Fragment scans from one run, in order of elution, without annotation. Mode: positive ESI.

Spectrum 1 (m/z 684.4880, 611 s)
{[81.0295, 64.9] [99.0793, 43.2] [101.0947, 47.9] [117.0879, 69.2] [175.1319, 81.6] [233.1721, 43.6] [247.8303, 100.0] [273.1881, 47.9] [302.2086, 51.7] [331.2086, 53.9] [365.1304, 40.2] [366.1414, 42.3] [387.2353, 59.4] [389.2550, 44.4] [445.2804, 40.2] [447.2901, 54.7] [563.3773, 43.6] [621.4213, 41.9] [679.4679, 86.8] [680.4615, 40.2] [681.4555, 43.2] [681.5466, 44.0]}

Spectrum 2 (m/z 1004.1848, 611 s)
{[87.0420, 6.2] [99.0762, 4.7] [233.1722, 9.0] [270.7083, 5.3] [331.2082, 4.6] [331.7259, 5.4] [337.1044, 6.2] [338.1055, 4.5] [563.3762, 5.8] [592.3769, 5.2] [679.4714, 5.9] [737.4982, 6.0] [793.5383, 6.2] [853.5980, 7.2] [980.6749, 11.0] [981.2060, 4.6] [981.6849, 5.5] [1001.2103, 14.9] [1001.7126, 12.0] [1002.2083, 11.1] [1002.6796, 5.3] [1004.1842, 100.0]}

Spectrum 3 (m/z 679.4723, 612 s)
{[81.0301, 5.6] [99.0789, 4.6] [117.0899, 8.1] [186.1217, 4.7] [267.1821, 6.0] [337.1040, 57.7] [338.1072, 12.9] [365.1357, 100.0] [366.1397, 23.4] [367.1417, 5.9] [445.2839, 4.8] [496.3230, 5.0] [503.3203, 6.8] [505.3355, 4.5] [563.3755, 5.2] [663.4554, 6.3] [676.5062, 6.7] [676.7869, 39.5] [677.1229, 32.4] [677.4113, 27.9] [677.4567, 22.4] [677.7916, 13.2]}

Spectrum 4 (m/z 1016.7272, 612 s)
{[87.0424, 19.3] [115.0764, 12.9] [117.0823, 16.8] [175.1341, 19.3] [313.1994, 13.1] [534.3810, 13.7] [621.4191, 29.4] [679.4506, 16.5] [737.4984, 22.7] [738.5037, 16.8] [795.5399, 59.3] [796.5526, 17.5] [853.5740, 12.4] [853.6033, 18.6] [911.6223, 25.8] [912.6306, 12.6] [969.6580, 16.0] [970.6703, 15.0] [994.6885, 13.1] [1013.7103, 12.6] [1015.2095, 100.0] [1016.7238, 96.4]}

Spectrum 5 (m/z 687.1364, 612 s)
{[81.0297, 5.9] [87.0430, 4.1] [115.0745, 2.8] [117.0893, 3.5] [175.1330, 3.1] [186.1221, 3.8] [215.1449, 2.9] [244.1618, 2.4] [247.8305, 3.4] [267.1778, 4.7] [273.1825, 2.6] [380.2435, 2.6] [438.2881, 2.9] [447.2775, 2.3] [496.3290, 3.0] [563.3730, 2.3] [679.4744, 5.7] [684.4786, 3.9] [684.8131, 4.2] [685.1496, 8.5] [685.4375, 18.9] [687.1368, 100.0]}

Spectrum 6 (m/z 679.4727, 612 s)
{[81.0303, 7.9] [87.0427, 4.0] [99.0785, 11.4] [117.0902, 10.8] [175.1315, 3.9] [186.1208, 4.2] [233.1761, 7.8] [247.8309, 4.8] [302.2079, 6.0] [337.1043, 52.1] [338.1079, 9.5] [365.1350, 100.0] [366.1388, 30.1] [438.2914, 4.8] [505.3307, 5.6] [525.3459, 3.9] [676.4634, 4.0] [676.7878, 29.7] [677.1216, 38.4] [677.4115, 25.2] [677.4554, 27.9] [677.7869, 10.1]}

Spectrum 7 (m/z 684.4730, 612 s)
{[81.0304, 72.1] [99.0794, 52.7] [117.0908, 100.0] [175.1336, 74.8] [215.1453, 53.8] [233.1722, 43.1] [247.8307, 68.6] [255.1524, 34.1] [273.1878, 56.5] [338.1114, 37.2] [389.2502, 63.1] [403.2433, 35.5] [409.2674, 66.2] [438.2836, 50.3] [447.2932, 75.5] [467.3106, 77.2] [467.8105, 41.0] [505.3264, 47.6] [677.4404, 52.1] [679.4575, 64.8] [680.4678, 57.6] [684.4788, 65.5]}

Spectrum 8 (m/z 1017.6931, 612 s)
{[87.0425, 13.2] [447.2880, 6.3] [503.3237, 5.0] [563.3895, 4.5] [621.4216, 5.6] [680.4628, 4.0] [737.4992, 7.6] [738.5137, 5.1] [795.5465, 11.1] [853.5934, 9.5] [854.5955, 4.1] [911.6162, 4.3] [912.6545, 4.1] [969.6697, 3.9] [970.6709, 4.7] [989.6893, 4.2] [990.1687, 4.5] [995.1730, 6.6] [1013.8210, 4.5] [1015.2047, 24.2] [1015.7058, 18.2] [1017.6906, 100.0]}

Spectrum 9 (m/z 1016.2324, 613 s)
{[87.0418, 21.5] [99.0802, 18.7] [115.0723, 16.4] [203.1249, 19.0] [233.1770, 19.7] [371.2439, 16.9] [447.2950, 25.5] [505.3253, 21.1] [563.3746, 17.8] [621.4243, 20.6] [622.4187, 20.6] [679.4643, 28.8] [737.5099, 30.2] [795.5345, 18.7] [853.5623, 19.2] [853.5976, 28.3] [911.6284, 25.1] [994.6768, 31.9] [995.1704, 23.4] [995.6636, 16.9] [1013.7443, 35.6] [1016.2217, 100.0]}

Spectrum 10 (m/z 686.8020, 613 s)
{[87.0432, 4.2] [99.0790, 2.9] [117.0901, 5.1] [157.1221, 2.2] [175.1335, 2.5] [186.1243, 4.4] [215.1434, 2.8] [247.8306, 2.9] [267.1736, 3.1] [273.1851, 3.0] [302.2089, 3.1] [325.2163, 2.6] [389.2494, 2.2] [438.2885, 2.2] [447.2873, 2.3] [467.3096, 2.6] [505.3327, 2.3] [563.3748, 2.2] [679.4605, 4.5] [684.8077, 2.9] [685.1487, 6.5] [686.8030, 100.0]}

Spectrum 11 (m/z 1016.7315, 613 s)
{[87.0431, 72.0] [99.0794, 23.8] [117.0887, 17.3] [186.1232, 16.5] [447.2907, 24.8] [563.3785, 30.3] [621.4100, 20.9] [679.4633, 31.5] [680.4664, 19.7] [737.4955, 27.8] [795.5535, 31.3] [796.5363, 14.2] [853.6028, 25.2] [911.6398, 36.0] [969.6693, 31.9] [994.6924, 16.1] [995.1915, 22.2] [995.6806, 15.5] [1013.7330, 22.0] [1014.2462, 17.7] [1015.2081, 83.5] [1016.7329, 100.0]}

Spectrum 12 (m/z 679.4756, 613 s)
{[99.0799, 7.3] [115.0743, 6.3] [117.0904, 9.5] [175.1329, 7.0] [244.1636, 5.1] [247.8259, 5.0] [302.2071, 6.2] [331.2051, 4.8] [337.1030, 44.9] [338.1058, 8.6] [365.1339, 100.0] [366.1397, 19.2] [389.2534, 7.9] [438.2948, 8.5] [447.2983, 8.1] [467.3049, 4.7] [505.3355, 9.4] [621.4084, 5.3] [676.7883, 35.7] [677.1222, 37.1] [677.4508, 35.0] [677.7889, 8.9]}

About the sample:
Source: Homo sapiens
MS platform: maXis
Study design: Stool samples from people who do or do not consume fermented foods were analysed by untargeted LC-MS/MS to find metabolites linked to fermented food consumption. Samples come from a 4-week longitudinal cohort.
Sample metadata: material: feces
Dataset: Danone fermentation study
Keywords: fecal, fermentation, fermented foods
Repository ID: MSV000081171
